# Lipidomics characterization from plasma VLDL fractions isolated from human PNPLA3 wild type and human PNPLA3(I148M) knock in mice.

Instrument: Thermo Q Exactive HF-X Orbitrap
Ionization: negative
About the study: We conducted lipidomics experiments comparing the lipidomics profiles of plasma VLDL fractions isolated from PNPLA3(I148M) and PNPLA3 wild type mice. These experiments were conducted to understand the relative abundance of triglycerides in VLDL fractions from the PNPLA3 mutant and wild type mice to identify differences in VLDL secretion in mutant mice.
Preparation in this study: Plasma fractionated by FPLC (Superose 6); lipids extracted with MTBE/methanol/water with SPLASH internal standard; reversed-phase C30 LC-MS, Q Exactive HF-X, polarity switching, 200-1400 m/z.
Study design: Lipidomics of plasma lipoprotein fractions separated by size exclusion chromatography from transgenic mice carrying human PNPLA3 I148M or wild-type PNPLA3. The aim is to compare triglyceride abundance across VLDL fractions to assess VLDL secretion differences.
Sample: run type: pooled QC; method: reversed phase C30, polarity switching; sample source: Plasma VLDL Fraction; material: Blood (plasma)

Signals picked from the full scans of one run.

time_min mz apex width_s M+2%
19.55 239.059 9.2e4 7 -
19.55 538.529 2.2e5 6 -
19.55 510.498 1.8e5 7 -
19.55 652.634 9.8e4 12 -
19.55 588.835 9.5e4 29 -
19.55 702.588 9.4e4 4 -
19.58 278.111 1.0e5 9 -
19.59 202.918 1.1e5 32 -
19.59 248.945 3.2e5 9 -
19.59 248.936 1.3e5 5 -
19.59 238.008 9.0e4 14 -
19.60 637.617 9.5e4 12 -
19.60 262.990 9.4e4 13 -
19.61 248.932 1.0e5 4 -
19.66 296.982 9.3e4 10 -
19.70 248.949 2.5e5 10 -
19.70 247.980 9.0e4 7 -
19.71 622.862 1.1e5 12 -
19.71 838.949 9.1e4 12 -
19.77 262.990 9.8e4 33 -
19.77 250.161 9.7e4 12 -
19.78 405.094 9.6e4 18 -
19.79 267.068 1.8e5 7 -
19.79 365.135 1.0e5 8 -
19.79 246.121 9.0e4 21 -
19.80 249.010 1.4e5 4 -
19.80 262.124 1.4e5 10 -
19.80 225.111 9.4e4 14 -
19.81 404.095 4.1e5 152 -
19.81 389.078 1.6e5 9 -
19.81 222.878 1.2e5 7 -
19.81 288.140 9.9e4 12 -
19.81 304.127 9.2e4 7 -
19.82 249.120 9.5e4 7 -
19.82 264.934 9.4e4 26 -
19.83 492.856 1.1e5 12 -
19.84 372.127 1.0e5 27 -
19.88 249.014 1.2e5 5 -
19.88 249.118 1.1e5 46 -
19.88 225.107 1.0e5 25 -
19.89 538.927 1.1e5 10 -
19.89 284.943 1.0e5 18 -
19.90 249.023 1.2e5 49 -
19.90 622.862 1.1e5 6 -
19.93 618.870 9.1e4 8 -
19.99 634.888 1.0e5 7 -
20.02 568.892 9.9e4 17 -
20.02 300.082 9.2e4 12 -
20.02 677.682 9.1e4 7 -
20.03 622.624 9.5e4 6 -
20.04 637.618 1.0e5 17 -
20.04 735.726 9.4e4 7 -
20.04 371.169 9.4e4 6 -
20.04 220.877 9.0e4 14 -
20.05 226.966 2.4e5 24 -
20.05 859.589 2.1e5 138 -
20.05 248.827 1.0e5 27 -
20.06 743.596 1.1e5 18 -
20.06 665.649 9.3e4 7 -
20.07 375.098 2.8e5 65 -
20.07 278.111 1.4e5 8 -
20.07 222.878 1.2e5 7 -
20.10 227.028 1.0e5 34 -
20.10 264.934 9.0e4 14 -
20.13 384.948 1.5e5 11 -
20.17 752.721 1.0e5 11 -
20.18 584.907 1.2e5 11 -
20.19 262.124 9.7e4 51 -
20.21 574.885 1.0e5 24 -
20.22 248.937 1.5e5 11 -
20.22 637.595 1.1e5 4 -
20.23 216.981 9.0e4 8 -
20.25 246.977 1.0e5 23 -
20.27 581.554 2.0e5 21 -
20.27 344.091 1.0e5 16 -
20.27 285.909 9.6e4 14 -
20.28 365.135 9.2e4 6 -
20.30 225.112 1.3e5 13 -
20.30 854.962 1.0e5 31 -
20.30 375.164 9.2e4 7 -
20.30 201.940 9.1e4 8 -
20.38 471.943 1.0e5 23 -
20.38 300.976 9.2e4 22 -
20.39 584.907 1.1e5 12 -
20.40 620.865 1.2e5 20 -
20.41 249.010 1.5e5 13 -
20.41 386.130 9.8e4 56 -
20.42 702.588 1.0e5 9 -
20.43 553.502 1.8e5 101 -
20.43 292.090 9.6e4 19 -
20.44 248.932 1.3e5 4 -
20.44 317.082 9.3e4 31 -
20.44 208.072 9.3e4 9 -
20.45 248.826 1.1e5 16 -
20.45 609.585 1.7e5 5 -
20.45 264.934 1.0e5 7 -
20.47 249.120 1.1e5 14 -
20.47 212.988 9.0e4 21 -
20.48 346.998 9.9e4 8 -
20.48 697.660 9.6e4 20 -
